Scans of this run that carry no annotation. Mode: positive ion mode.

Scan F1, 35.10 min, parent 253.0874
strong (>30%): 235.1955 211.0349 195.0302
medium (5-30%): 236.1020 225.2768 217.2483 193.0802 179.1547 169.1057
weak (<5%): 192.1870

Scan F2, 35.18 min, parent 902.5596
strong (>30%): 884.6848 870.7480 817.6409 815.5264 642.5647 597.5605
medium (5-30%): 866.6445 842.7112 816.6395 717.7014

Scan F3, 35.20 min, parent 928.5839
strong (>30%): 623.5331
medium (5-30%): 928.5765 287.8907 286.9240
weak (<5%): 883.7080

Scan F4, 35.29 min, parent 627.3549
strong (>30%): 341.2691 194.9335
medium (5-30%): 609.5109 608.5578 582.5601 569.4557 564.4836 343.1885 342.2572 313.1029

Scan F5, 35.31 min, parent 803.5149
strong (>30%): 785.6244 385.2792 339.3642
medium (5-30%): 786.5740 729.4912 649.5977 618.6929 475.3975 311.1602 293.1947

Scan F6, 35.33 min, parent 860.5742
strong (>30%): 842.6611 675.7146
medium (5-30%): 828.7660 824.7106 802.8181 801.5780 773.6045 719.6764 653.7734 504.2552

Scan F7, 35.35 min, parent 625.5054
strong (>30%): 607.4595 368.3785 341.2725 339.2811 314.2194 313.2376
medium (5-30%): 608.2783 580.6058 315.2463 240.1736

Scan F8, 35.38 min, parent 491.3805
strong (>30%): 473.5343 446.4237
medium (5-30%): 474.3987 445.3643 433.4747 431.3961 428.2651 403.2649 392.3467 308.1703

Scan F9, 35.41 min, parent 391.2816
strong (>30%): 279.0794 148.9353 113.0767
medium (5-30%): 373.3485 261.0843 166.9523

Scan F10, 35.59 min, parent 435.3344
strong (>30%): 417.3316 322.9035 291.1268 290.1556 277.1315 276.1381 142.0938 141.0725 128.0855 127.0367

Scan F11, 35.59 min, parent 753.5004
strong (>30%): 361.2711 313.2717 269.2240
medium (5-30%): 343.2594 287.2346 203.1802 189.1618 184.0716 171.1157 155.0099

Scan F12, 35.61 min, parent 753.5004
strong (>30%): 735.5630 361.2906 313.2489
medium (5-30%): 693.4847 690.6254 612.6503 449.3754 393.2382 287.2462 269.1927

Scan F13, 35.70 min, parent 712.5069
strong (>30%): 694.5350 667.6687 576.5088
medium (5-30%): 654.6830 649.5382 631.3901 614.4357 449.2983 284.2784 154.9549

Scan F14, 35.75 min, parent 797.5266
strong (>30%): 779.5393 739.5018 361.3082 339.3336
medium (5-30%): 738.7158 656.6818 625.5192 459.3833 458.2776 184.0134

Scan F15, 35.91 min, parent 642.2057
strong (>30%): 355.0675 237.0777
medium (5-30%): 429.0871 359.0265 341.0158 299.0598 285.0081 281.0495 223.0623 149.0442

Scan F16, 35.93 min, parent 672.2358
strong (>30%): 595.1868 447.1249 373.1278 371.1001 357.0708 355.0826
medium (5-30%): 609.2841 372.0938 356.0790 223.0384

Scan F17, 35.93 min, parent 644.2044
strong (>30%): 357.0645 356.0677 355.0675 237.0775
medium (5-30%): 343.0132 299.0573 287.0044 285.0071 239.0734 238.0773

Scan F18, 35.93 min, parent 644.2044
strong (>30%): 595.0395
medium (5-30%): 609.1517 447.0901 373.0758 372.0987 371.0684 357.0844 356.1559 355.0634 223.0063

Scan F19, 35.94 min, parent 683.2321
strong (>30%): 665.6611 638.4868 637.4534 624.6036
medium (5-30%): 625.5474 620.6675 619.6559 585.5315 502.5630 264.2656

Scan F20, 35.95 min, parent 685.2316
strong (>30%): 430.1650 429.0984
medium (5-30%): 667.6061 549.5972 520.1282 449.2601 356.0748 355.0771 342.0429 341.1182

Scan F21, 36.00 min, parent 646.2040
strong (>30%): 597.1945 373.1214
medium (5-30%): 611.1708 596.5599 449.1407 447.2016 375.0753 374.0981 359.0829 357.1030

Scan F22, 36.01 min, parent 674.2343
strong (>30%): 596.9811 373.1497 357.0731
medium (5-30%): 611.0365 448.4319 447.2269 375.1106 374.1255 359.0202 358.0318

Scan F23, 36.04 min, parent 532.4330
strong (>30%): 515.4263 514.4796 487.2948 433.2952
medium (5-30%): 488.0092 474.4388 472.4429 469.4524 451.3296 431.3265

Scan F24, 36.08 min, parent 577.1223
strong (>30%): 559.4435 558.4780 489.0320 415.0188 355.0733 221.0798
medium (5-30%): 560.4575 541.4874 281.1066 265.1967

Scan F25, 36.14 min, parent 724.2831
strong (>30%): 706.5839 705.6735 583.6597 390.4127 365.3449 364.2467
medium (5-30%): 679.5604 661.6323 539.5522 366.3450

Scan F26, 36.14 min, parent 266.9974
strong (>30%): 266.9975
weak (<5%): 251.9745 250.9655 249.1809 169.0850 123.0802 121.0998 109.1007 98.9838

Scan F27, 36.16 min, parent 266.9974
strong (>30%): 249.1835
medium (5-30%): 250.1425 248.1309 239.2093 231.2285 225.1234 221.2028 211.0648 169.1700 123.0616

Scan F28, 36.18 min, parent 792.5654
strong (>30%): 711.5649 607.6270 337.2729
medium (5-30%): 775.6621 774.6111 729.4916 606.6122 438.2319 437.3297 313.2717

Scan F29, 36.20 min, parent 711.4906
strong (>30%): 575.6005 449.3007 393.2766 375.2077 319.2516 301.1837
medium (5-30%): 455.2313 263.1751 210.9959 154.9194

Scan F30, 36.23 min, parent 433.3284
strong (>30%): 289.1629 275.0689 141.0906 127.0755
medium (5-30%): 307.1616 293.1397 148.9721 99.0851

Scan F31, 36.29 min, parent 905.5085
strong (>30%): 645.5305
medium (5-30%): 623.5548 600.5781 282.9647
weak (<5%): 599.5663

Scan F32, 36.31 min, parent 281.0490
strong (>30%): 263.1930
medium (5-30%): 264.2395 253.1581 245.2957 237.2413 235.2217 221.2539 207.1384
weak (<5%): 262.2645 239.1615

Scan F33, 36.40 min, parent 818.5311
strong (>30%): 623.5577
medium (5-30%): 646.5431 645.5356 633.6348 339.2733 337.2269

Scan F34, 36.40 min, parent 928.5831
strong (>30%): 286.9886
medium (5-30%): 287.9918

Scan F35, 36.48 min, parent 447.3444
strong (>30%): 431.1064 307.1749 289.1108 141.0469
medium (5-30%): 429.3833 166.9714 148.9689 85.0850

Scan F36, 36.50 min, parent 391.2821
strong (>30%): 279.1377 148.9489 113.0522
medium (5-30%): 373.2357 261.0832 166.9534

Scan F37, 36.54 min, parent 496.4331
strong (>30%): 478.3975 451.2914
medium (5-30%): 479.4265 433.3671 419.1892 240.1500 239.1003 183.9995 135.0183
weak (<5%): 415.3759

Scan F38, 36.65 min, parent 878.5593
strong (>30%): 860.7261 820.6272 693.6255
medium (5-30%): 861.7808 846.5646 819.6812 815.7944 791.5985 618.6519 605.6501

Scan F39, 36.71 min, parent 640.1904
strong (>30%): 622.4573 595.2014 583.4188 355.1079 299.1031 297.0627 281.0341
medium (5-30%): 594.3492 582.7087 372.9817

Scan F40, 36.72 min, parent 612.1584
strong (>30%): 357.0651 356.0677 355.0673
medium (5-30%): 402.9769 301.0569 299.0608 287.0052 285.0070 221.0826 149.0440

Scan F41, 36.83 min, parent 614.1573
strong (>30%): 597.2725 596.5659
medium (5-30%): 569.3879 533.4171 357.1564 299.0410 298.0768 297.0498 283.0623 280.9880

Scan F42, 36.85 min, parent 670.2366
strong (>30%): 607.4043 593.0992 445.1558 371.1335 355.0923
medium (5-30%): 625.5861 606.6390 589.4493 507.5023 223.0370

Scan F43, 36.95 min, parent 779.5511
strong (>30%): 761.5861
medium (5-30%): 760.9772 638.5990 549.5970 525.2985 387.2928 361.3226 339.2780 313.3098 231.0596

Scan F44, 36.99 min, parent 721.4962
strong (>30%): 703.6067 622.4170 549.4672 183.9629
medium (5-30%): 676.5438 640.5046 623.5614 578.6619 536.5182 185.1171

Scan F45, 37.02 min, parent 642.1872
strong (>30%): 597.2617 593.1422 371.1562 355.0691 299.0415
medium (5-30%): 596.5364 445.1578 297.0232 281.0270 223.0598

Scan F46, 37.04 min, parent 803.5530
strong (>30%): 184.0721
medium (5-30%): 220.1766 219.1725 185.0755

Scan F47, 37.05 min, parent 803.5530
strong (>30%): 786.6113 785.7349 220.1035 219.1012
medium (5-30%): 784.6578 730.4579 618.5885 221.0872 203.0822 184.0140

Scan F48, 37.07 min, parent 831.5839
strong (>30%): 220.1760 219.1727 184.0720
medium (5-30%): 283.0165 221.1797 195.0347 116.9673
weak (<5%): 185.0751

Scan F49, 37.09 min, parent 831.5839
strong (>30%): 813.4937 220.1253 219.1230
medium (5-30%): 771.6747 690.6282 646.7004 283.1369 221.1494 195.0467 184.1467

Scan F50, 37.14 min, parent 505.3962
strong (>30%): 487.4157 460.2342
medium (5-30%): 489.1476 488.4936 463.4424 445.4926 442.1385 417.2607 341.2378 283.0594

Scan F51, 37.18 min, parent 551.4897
strong (>30%): 240.1670 239.1765 238.1724 237.2487
medium (5-30%): 477.5058 476.4857 294.2159 220.1665 135.0309 123.1218

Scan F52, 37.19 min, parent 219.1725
strong (>30%): 201.1033 178.0009 163.0800 159.0662 149.1358 145.0534 135.1036
medium (5-30%): 175.1346 125.0512 121.1421

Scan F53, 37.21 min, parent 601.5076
strong (>30%): 315.2577 314.2614 313.2563
medium (5-30%): 583.4705 299.1440 270.3042 269.1853
weak (<5%): 203.1241

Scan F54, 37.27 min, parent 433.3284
strong (>30%): 289.1125 275.0843 141.0840 127.0792
medium (5-30%): 320.9465 307.1839 293.1177 148.9846 99.1216 85.1103

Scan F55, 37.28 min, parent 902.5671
strong (>30%): 844.5604 286.9375
medium (5-30%): 884.7471 649.6494 642.6553 469.4409 456.3919
weak (<5%): 647.3400 599.5687 455.4526

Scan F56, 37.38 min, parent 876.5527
strong (>30%): 859.6737 858.6654 831.5946 818.6680 813.5897 632.7212 632.0018 616.7260 577.7332 567.4867

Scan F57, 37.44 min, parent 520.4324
strong (>30%): 503.3817 502.4146 475.3494
medium (5-30%): 504.2051 474.5005 460.4922 457.3055 439.3480 390.2994 123.1097

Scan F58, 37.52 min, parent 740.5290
strong (>30%): 722.5182 599.4880 523.5211
medium (5-30%): 723.6466 695.4583 677.5656 659.4604 642.5327 641.6354 568.5159

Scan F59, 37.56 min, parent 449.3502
strong (>30%): 431.3891 313.2962 309.1914 308.1921 291.1957 290.1991 142.1085 141.1039 85.1128
medium (5-30%): 289.1924

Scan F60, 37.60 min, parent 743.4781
strong (>30%): 571.4871 549.4966 194.8935
medium (5-30%): 589.4935

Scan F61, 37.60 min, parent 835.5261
strong (>30%): 650.5160 184.0719
medium (5-30%): 748.4874 489.2665 355.0686 313.2707 207.9959 185.0757 131.9770 95.0852

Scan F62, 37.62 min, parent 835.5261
strong (>30%): 650.6078
medium (5-30%): 817.5181 663.6250 649.7013 575.6138
weak (<5%): 799.5527 748.6335

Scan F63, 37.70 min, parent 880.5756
strong (>30%): 575.4995 286.9886
medium (5-30%): 313.2736 287.9926 184.0720 95.0846

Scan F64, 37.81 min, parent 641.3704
strong (>30%): 194.9262
medium (5-30%): 623.5208 596.2482 577.5692 298.1458 297.1073 281.0733
weak (<5%): 578.5233 355.2439 282.0849

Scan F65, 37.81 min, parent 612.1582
strong (>30%): 355.0675 299.0599 281.0494 223.0621
medium (5-30%): 357.0655 356.0682 285.0080 225.0415 221.0826 149.0436

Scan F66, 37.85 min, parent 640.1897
strong (>30%): 622.5347 621.4990 595.2080 594.3230 583.3204 577.5353 576.6466 355.1422 297.0426 281.0041

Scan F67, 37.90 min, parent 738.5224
strong (>30%): 720.7957 602.5992 597.6825 566.6476 375.3316 265.2065
medium (5-30%): 675.5643 639.6234 584.4735 319.1851

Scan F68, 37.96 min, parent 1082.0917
strong (>30%): 1065.2523 1064.6366 601.1263
medium (5-30%): 861.7483 573.2294
weak (<5%): 1082.0991

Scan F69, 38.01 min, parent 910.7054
strong (>30%): 892.5898 650.5895 649.5735 648.4965
medium (5-30%): 850.2345 725.6199 651.5787 628.5643 603.6370 282.9564

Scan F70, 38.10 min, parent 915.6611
strong (>30%): 469.3258 195.0346 116.9673
medium (5-30%): 611.2167 427.6629 401.3517 357.3156 284.2359 184.0727 137.0781

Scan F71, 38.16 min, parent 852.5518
strong (>30%): 834.7450 794.7280 667.4968 184.0372
medium (5-30%): 820.6722 807.4861 765.6664 754.7249 680.7699 608.6085

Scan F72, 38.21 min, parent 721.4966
strong (>30%): 703.6301 623.6212 595.5585 185.0977 184.0509
medium (5-30%): 676.5330 661.6484 658.5160 647.4877 549.5518

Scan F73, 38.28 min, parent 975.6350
strong (>30%): 958.5470 957.8351 943.6974 835.6261
medium (5-30%): 889.5841 860.8396 803.7919 735.7589 715.4153 556.4800

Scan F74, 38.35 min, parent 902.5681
strong (>30%): 885.2820 884.5272 844.6829 623.6362 469.4378 456.4158 455.3369 286.9752
medium (5-30%): 843.7383 470.3213

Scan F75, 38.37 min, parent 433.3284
strong (>30%): 289.1604 275.1629 148.9791 141.1152 127.1127
medium (5-30%): 322.9590 320.9573 307.2323 293.1865 85.1205

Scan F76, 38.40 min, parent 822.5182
strong (>30%): 804.6456 627.5732 623.5430
medium (5-30%): 721.5358 650.6426 637.5637 626.5872 625.6215 367.2391 183.9824

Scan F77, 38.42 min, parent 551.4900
strong (>30%): 533.5205 315.3275 314.2589 240.1639 239.2137 238.2103 237.1628 220.2268 219.1357
medium (5-30%): 123.1072

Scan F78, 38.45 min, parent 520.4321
strong (>30%): 503.3674 502.4731 475.3520
medium (5-30%): 501.4694 476.2647 460.3840 457.4149 431.8424 317.1813 285.1383

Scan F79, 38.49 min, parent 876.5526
strong (>30%): 858.7751 831.5798 791.6007
medium (5-30%): 840.6055 818.4603 816.6960 691.7753 616.6266 577.6648 575.5673

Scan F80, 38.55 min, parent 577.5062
strong (>30%): 503.5582 321.2463 320.2716 319.2589 265.2011 264.2237 263.2159 240.2004 239.2036
medium (5-30%): 502.5688

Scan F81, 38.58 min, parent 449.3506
strong (>30%): 313.3062 309.1421 308.1678 291.0910 290.0956 289.0841 142.0412 141.0604 85.0410
medium (5-30%): 99.0824

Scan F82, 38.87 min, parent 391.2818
strong (>30%): 279.0909 148.9566
medium (5-30%): 373.3255 261.0103 166.9744 113.0780

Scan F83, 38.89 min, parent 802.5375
strong (>30%): 784.5797 418.2885 385.2720
medium (5-30%): 607.5500 562.2689 390.3437 183.9889
weak (<5%): 492.2732

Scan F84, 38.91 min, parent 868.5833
strong (>30%): 683.7374 624.5793 575.5547
medium (5-30%): 850.6719 823.6620 808.5304 629.6584 623.5731 339.2657
weak (<5%): 805.5692

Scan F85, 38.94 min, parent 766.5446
strong (>30%): 549.4833 184.0720
medium (5-30%): 707.2662 625.5179 582.5532 341.3017 313.2692
weak (<5%): 548.7783 271.7953 106.8468

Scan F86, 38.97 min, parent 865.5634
strong (>30%): 847.5681 833.6115 680.6211
medium (5-30%): 829.7330 820.5182 807.6219 806.6038 805.6763 693.5881 577.7112

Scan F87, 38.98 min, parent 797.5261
strong (>30%): 625.5873
medium (5-30%): 779.5637 602.5759 601.6886 369.2611 183.9626
weak (<5%): 313.3161

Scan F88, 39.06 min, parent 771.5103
strong (>30%): 599.5764
medium (5-30%): 753.5813 600.5948 598.5533 577.5664 459.3795 194.9751
weak (<5%): 597.6454 576.5602

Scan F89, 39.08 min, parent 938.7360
strong (>30%): 920.8480 879.0626
medium (5-30%): 890.6392 822.7760 792.7452 672.8263 623.4225 595.5778 447.4723 425.3242

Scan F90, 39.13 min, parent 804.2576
strong (>30%): 786.5688 785.5764 741.1201 503.0974 445.0653 429.0440 419.2458 418.2590 386.3130 371.0315

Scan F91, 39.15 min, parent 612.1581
strong (>30%): 357.0648 355.0670 299.0597 281.0487 223.0624
medium (5-30%): 356.0674 287.0038 285.0084 221.0822 149.0437

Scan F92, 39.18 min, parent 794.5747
strong (>30%): 577.5334 576.6208
medium (5-30%): 622.5677 575.6240
weak (<5%): 578.2380

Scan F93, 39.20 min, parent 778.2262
strong (>30%): 743.1165
medium (5-30%): 606.5737 505.1043 504.1091 503.1160 447.1929 431.0928 373.0467 371.0762 184.0214

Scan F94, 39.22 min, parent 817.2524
strong (>30%): 184.0721
medium (5-30%): 601.5125 313.0124 185.0750
weak (<5%): 781.3827 475.7544 447.3324 445.3457 430.3309 393.6545

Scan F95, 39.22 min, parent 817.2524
strong (>30%): 601.5852 600.5948
medium (5-30%): 800.7010 799.7172 633.7078 599.5929 184.1027
weak (<5%): 632.7346 313.3870

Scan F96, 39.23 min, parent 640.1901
strong (>30%): 355.0676 299.0599 281.0493
medium (5-30%): 583.2438 297.0795 223.0618
weak (<5%): 509.5641

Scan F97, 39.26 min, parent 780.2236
strong (>30%): 745.1124
medium (5-30%): 762.5961 639.5570 507.1862 506.2257 505.1688 447.1538 431.2364 373.1995 184.0092

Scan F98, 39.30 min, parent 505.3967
strong (>30%): 487.3459 460.3869 283.1006 281.2586
medium (5-30%): 497.2064 489.1435 459.3582 416.9619 341.2489 282.2235

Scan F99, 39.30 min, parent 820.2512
strong (>30%): 195.0015 184.0721
medium (5-30%): 648.4996 647.4960 625.5141 621.4810 222.0124 120.9655

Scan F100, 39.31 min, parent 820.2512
strong (>30%): 648.5447 647.5577
medium (5-30%): 625.5588 621.6199 602.6237 576.5715 575.5510 221.8858 194.8910 183.9757

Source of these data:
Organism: Mus musculus
Mass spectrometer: LTQ Orbitrap Velos Pro
Preparation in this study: Lung homogenized in ammonium bicarbonate; MPLEx chloroform/methanol extraction, lipid (organic) phase analysed by LC-MS/MS on LTQ Orbitrap Velos Pro, positive mode.
Run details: time: 7 days; material: lung; method: lipidomics LC-MS/MS positive mode, LTQ Orbitrap Velos Pro
Title: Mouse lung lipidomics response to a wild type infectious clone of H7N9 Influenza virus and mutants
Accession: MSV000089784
